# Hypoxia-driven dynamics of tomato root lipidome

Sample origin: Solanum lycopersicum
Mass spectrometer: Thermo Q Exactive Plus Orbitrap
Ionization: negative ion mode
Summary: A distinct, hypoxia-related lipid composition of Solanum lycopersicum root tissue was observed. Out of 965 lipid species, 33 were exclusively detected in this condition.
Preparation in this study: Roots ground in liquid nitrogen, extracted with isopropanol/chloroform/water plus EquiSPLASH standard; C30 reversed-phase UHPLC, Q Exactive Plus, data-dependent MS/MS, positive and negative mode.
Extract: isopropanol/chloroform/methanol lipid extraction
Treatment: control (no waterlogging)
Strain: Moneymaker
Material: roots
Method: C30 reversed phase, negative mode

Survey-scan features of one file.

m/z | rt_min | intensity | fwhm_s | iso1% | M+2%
113.925 | 20.10 | 5.1e5 | 3 | - | -
160.917 | 20.10 | 2.8e5 | 10 | - | -
136.890 | 20.10 | 1.4e5 | 23 | - | -
142.928 | 20.11 | 4.5e5 | 20 | - | -
134.893 | 20.11 | 4.1e5 | 10 | - | -
131.914 | 20.11 | 2.0e5 | 27 | - | -
158.909 | 20.11 | 7.8e4 | 8 | - | -
330.857 | 20.11 | 7.0e4 | 12 | - | -
160.978 | 20.13 | 1.4e5 | 29 | - | -
336.856 | 20.14 | 1.0e5 | 24 | 13 | -
101.923 | 20.14 | 7.4e4 | 13 | - | -
159.978 | 20.15 | 4.5e5 | 28 | - | -
112.946 | 20.15 | 1.8e5 | 5 | - | -
103.039 | 20.15 | 1.3e5 | 131 | - | -
134.921 | 20.15 | 1.0e5 | 14 | - | -
974.721 | 20.15 | 8.6e4 | 9 | 59 | 26
159.040 | 20.15 | 7.5e4 | 7 | - | -
115.960 | 20.15 | 6.3e4 | 6 | - | -
112.980 | 20.17 | 1.9e5 | 15 | - | -
118.925 | 20.17 | 1.9e5 | 5 | - | -
118.935 | 20.17 | 1.3e5 | 27 | - | -
117.924 | 20.17 | 1.1e5 | 27 | - | -
158.968 | 20.17 | 1.0e5 | 22 | - | -
984.645 | 20.17 | 9.1e4 | 7 | 80 | 26
122.023 | 20.17 | 7.8e4 | 181 | - | -
113.023 | 20.21 | 2.0e5 | 7 | - | -
112.980 | 20.21 | 1.8e5 | 11 | - | -
557.494 | 20.21 | 1.6e5 | 10 | 46 | -
938.655 | 20.21 | 7.7e4 | 7 | - | -
127.039 | 20.23 | 6.5e4 | 18 | - | -
112.945 | 20.24 | 1.5e5 | 6 | - | -
752.602 | 20.24 | 7.1e4 | 11 | - | -
116.920 | 20.27 | 4.4e5 | 2 | - | -
684.615 | 20.27 | 2.2e5 | 9 | 46 | -
801.611 | 20.27 | 1.1e5 | 10 | - | -
146.922 | 20.33 | 1.1e5 | 20 | - | -
113.987 | 20.34 | 5.0e5 | 4 | - | -
113.925 | 20.36 | 2.8e5 | 5 | - | -
112.980 | 20.38 | 1.7e5 | 11 | - | -
112.981 | 20.40 | 1.5e5 | 7 | - | -
113.024 | 20.40 | 1.3e5 | 5 | - | -
113.925 | 20.41 | 4.2e5 | 3 | - | -
158.990 | 20.41 | 1.0e5 | 20 | - | -
113.023 | 20.42 | 2.0e5 | 3 | - | -
114.933 | 20.44 | 3.3e5 | 10 | - | -
113.925 | 20.45 | 4.5e5 | 3 | - | -
100.924 | 20.45 | 2.1e5 | 3 | 11 | -
796.540 | 20.45 | 6.4e4 | 8 | - | -
131.914 | 20.46 | 1.9e5 | 7 | - | -
134.920 | 20.47 | 9.0e4 | 9 | - | -
102.930 | 20.47 | 7.6e4 | 25 | - | -
142.928 | 20.47 | 4.3e5 | 8 | - | -
130.928 | 20.47 | 2.0e5 | 4 | - | -
128.034 | 20.47 | 8.4e4 | 72 | - | -
330.857 | 20.47 | 6.8e4 | 17 | - | -
200.858 | 20.48 | 2.8e5 | 16 | - | -
259.901 | 20.48 | 1.6e5 | 16 | - | -
112.945 | 20.48 | 1.6e5 | 7 | - | -
336.856 | 20.48 | 1.0e5 | 20 | 16 | -
900.670 | 20.48 | 8.4e4 | 12 | 67 | -
158.981 | 20.48 | 7.5e4 | 30 | - | -
133.922 | 20.50 | 4.3e5 | 28 | 10 | -
118.923 | 20.50 | 4.3e5 | 8 | - | -
101.932 | 20.50 | 3.1e5 | 26 | - | -
222.878 | 20.50 | 2.9e5 | 29 | - | -
219.878 | 20.50 | 2.2e5 | 25 | - | -
213.910 | 20.50 | 2.1e5 | 21 | - | -
220.877 | 20.50 | 2.1e5 | 29 | - | -
248.960 | 20.50 | 1.6e5 | 18 | - | -
136.890 | 20.50 | 1.4e5 | 24 | - | -
210.916 | 20.50 | 1.2e5 | 16 | - | -
218.877 | 20.50 | 1.2e5 | 28 | - | -
303.898 | 20.50 | 9.6e4 | 14 | - | -
190.887 | 20.50 | 8.6e4 | 21 | - | -
256.906 | 20.50 | 7.9e4 | 19 | - | -
101.923 | 20.50 | 7.4e4 | 26 | - | -
294.950 | 20.50 | 7.1e4 | 17 | - | -
199.850 | 20.50 | 7.1e4 | 14 | - | -
333.856 | 20.50 | 7.0e4 | 18 | - | -
180.972 | 20.50 | 6.9e4 | 17 | - | -
188.887 | 20.50 | 6.4e4 | 26 | - | -
131.914 | 20.51 | 1.9e5 | 23 | - | -
113.023 | 20.51 | 1.9e5 | 6 | - | -
224.880 | 20.51 | 1.3e5 | 29 | - | -
334.855 | 20.51 | 8.3e4 | 19 | - | -
156.894 | 20.51 | 6.9e4 | 19 | - | -
160.917 | 20.53 | 3.2e5 | 22 | - | -
112.987 | 20.53 | 1.8e5 | 26 | - | -
162.892 | 20.53 | 1.0e5 | 26 | - | -
115.915 | 20.53 | 8.1e4 | 17 | - | -
144.916 | 20.53 | 6.8e4 | 22 | - | -
115.959 | 20.53 | 6.5e4 | 6 | - | -
112.980 | 20.54 | 2.0e5 | 9 | - | -
160.892 | 20.54 | 6.5e4 | 31 | - | -
118.923 | 20.56 | 3.7e5 | 5 | - | -
113.023 | 20.56 | 2.3e5 | 3 | - | -
216.879 | 20.56 | 1.8e5 | 29 | - | -
221.878 | 20.56 | 1.3e5 | 28 | - | -
118.935 | 20.56 | 1.2e5 | 25 | - | -
134.921 | 20.56 | 1.2e5 | 19 | - | -
